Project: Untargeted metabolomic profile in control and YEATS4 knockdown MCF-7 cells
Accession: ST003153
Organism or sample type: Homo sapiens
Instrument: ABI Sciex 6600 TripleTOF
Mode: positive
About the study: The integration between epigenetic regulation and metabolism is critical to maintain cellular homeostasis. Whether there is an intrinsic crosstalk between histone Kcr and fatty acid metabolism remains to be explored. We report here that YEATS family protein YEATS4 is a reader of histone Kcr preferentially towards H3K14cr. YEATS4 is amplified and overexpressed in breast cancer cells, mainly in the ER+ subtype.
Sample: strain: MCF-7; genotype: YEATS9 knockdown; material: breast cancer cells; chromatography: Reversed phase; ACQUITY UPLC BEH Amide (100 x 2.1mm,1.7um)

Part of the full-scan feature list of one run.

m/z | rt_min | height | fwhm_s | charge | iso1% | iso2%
344.072 | 7.61 | 2.0e4 | 4 | - | - | -
184.081 | 7.64 | 5.2e6 | 25 | - | - | -
367.155 | 7.65 | 6.4e5 | 14 | 1 | 10 | -
125.003 | 7.65 | 6.7e4 | 24 | 1 | 3 | 2
428.054 | 7.65 | 2.5e4 | 32 | - | - | -
584.155 | 7.66 | 2.9e4 | 3 | 1 | 26 | 15
206.062 | 7.67 | 3.8e4 | 14 | 1 | 10 | -
98.987 | 7.67 | 2.1e4 | 23 | - | - | -
185.082 | 7.69 | 2.3e5 | 24 | 1 | 16 | -
86.099 | 7.69 | 3.0e4 | 24 | - | - | -
425.120 | 7.69 | 1.6e4 | 5 | - | - | -
424.119 | 7.71 | 9.9e4 | 3 | 1 | 19 | -
427.123 | 7.71 | 3.3e4 | 14 | - | - | -
654.212 | 7.76 | 1.9e4 | 3 | 1 | 23 | 14
327.609 | 7.77 | 2.2e4 | 3 | 2 | 23 | -
1053.829 | 7.78 | 2.2e4 | 5 | 1 | 14 | -
203.157 | 7.81 | 3.5e4 | 9 | - | - | -
744.114 | 7.81 | 2.8e4 | 6 | 1 | 31 | 11
1054.028 | 7.81 | 1.7e4 | 7 | 1 | 7 | -
613.187 | 7.82 | 1.3e6 | 3 | 1 | 20 | 9
307.096 | 7.82 | 3.0e5 | 3 | 2 | 26 | -
308.102 | 7.82 | 5.1e4 | 18 | 1 | 10 | -
635.168 | 7.82 | 3.3e4 | 6 | 1 | 31 | 19
464.099 | 7.82 | 3.0e4 | 3 | 1 | 20 | -
484.137 | 7.83 | 2.6e4 | 4 | 1 | 19 | 14
796.259 | 7.83 | 1.6e4 | 4 | 1 | 39 | 21
955.649 | 7.88 | 1.7e4 | 3 | - | - | -
234.096 | 7.89 | 3.7e4 | 5 | 1 | 16 | -
123.059 | 7.90 | 2.1e4 | 8 | - | - | -
1152.454 | 7.91 | 3.3e4 | 3 | 1 | 45 | -
611.588 | 7.91 | 2.0e4 | 3 | - | - | -
637.841 | 7.94 | 2.4e4 | 2 | 2 | 52 | -
888.826 | 7.95 | 8.6e4 | 3 | 3 | 115 | -
927.384 | 7.95 | 2.7e4 | 3 | - | - | -
927.132 | 7.95 | 2.1e4 | 3 | 2 | 86 | -
667.375 | 7.95 | 1.6e4 | 3 | - | - | -
927.509 | 7.97 | 2.5e4 | 3 | - | - | -
824.452 | 7.97 | 1.6e4 | 3 | - | - | -
263.062 | 7.99 | 2.2e4 | 43 | - | - | -
375.240 | 8.00 | 7.8e4 | 3 | 1 | 18 | -
437.279 | 8.00 | 5.2e4 | 4 | 2 | 45 | -
188.123 | 8.01 | 1.7e4 | 4 | 2 | 20 | -
971.792 | 8.01 | 1.6e4 | 4 | - | - | -
948.257 | 8.04 | 6.1e4 | 3 | 2 | 69 | -
948.006 | 8.04 | 3.2e4 | 3 | 2 | 170 | -
262.061 | 8.05 | 1.9e5 | 43 | - | - | -
484.296 | 8.08 | 1.1e5 | 4 | 1 | 24 | 5
242.652 | 8.09 | 3.4e5 | 4 | 2 | 25 | -
705.061 | 8.10 | 2.6e4 | 3 | 3 | 105 | -
480.798 | 8.14 | 4.3e4 | 4 | 2 | 45 | -
481.297 | 8.16 | 1.9e4 | 4 | 2 | 34 | -
710.110 | 8.20 | 4.3e4 | 5 | - | - | -
709.822 | 8.20 | 4.1e4 | 5 | - | - | -
828.125 | 8.20 | 3.8e4 | 5 | 1 | 7 | -
710.252 | 8.20 | 3.3e4 | 5 | - | - | -
827.959 | 8.20 | 3.1e4 | 5 | 3 | 109 | -
828.459 | 8.20 | 2.5e4 | 5 | 1 | 3 | 5
621.347 | 8.20 | 1.9e4 | 5 | - | - | -
709.680 | 8.20 | 1.8e4 | 5 | 1 | 34 | -
621.470 | 8.20 | 1.7e4 | 5 | - | - | -
993.753 | 8.20 | 1.6e4 | 5 | 1 | 7 | -
709.966 | 8.21 | 4.6e4 | 5 | 1 | 4 | -
710.395 | 8.21 | 2.2e4 | 5 | - | - | -
993.549 | 8.21 | 1.9e4 | 5 | 1 | 18 | -
147.117 | 8.25 | 2.9e4 | 9 | 1 | 8 | -
130.091 | 8.26 | 2.8e4 | 14 | 1 | 9 | -
84.083 | 8.27 | 1.5e4 | 20 | 1 | 7 | -
189.167 | 8.36 | 4.2e4 | 8 | 1 | 11 | 1
246.192 | 8.51 | 1.2e5 | 5 | 1 | 10 | 1
161.134 | 8.52 | 1.8e4 | 7 | 1 | 7 | -
144.107 | 8.52 | 1.8e4 | 6 | - | - | -
357.264 | 8.56 | 4.1e4 | 6 | 1 | 14 | 2
243.167 | 8.61 | 4.4e4 | 5 | 2 | 23 | -
399.161 | 8.62 | 3.1e4 | 58 | - | - | -
175.126 | 8.63 | 1.6e5 | 79 | - | - | -
369.266 | 8.68 | 5.4e4 | 8 | 1 | 17 | -
110.075 | 8.75 | 9.8e4 | 75 | - | - | -
268.114 | 8.94 | 4.6e4 | 2 | - | - | -
156.083 | 9.03 | 1.4e5 | 75 | - | - | -
338.356 | 10.01 | 1.8e4 | 18 | 1 | 22 | -
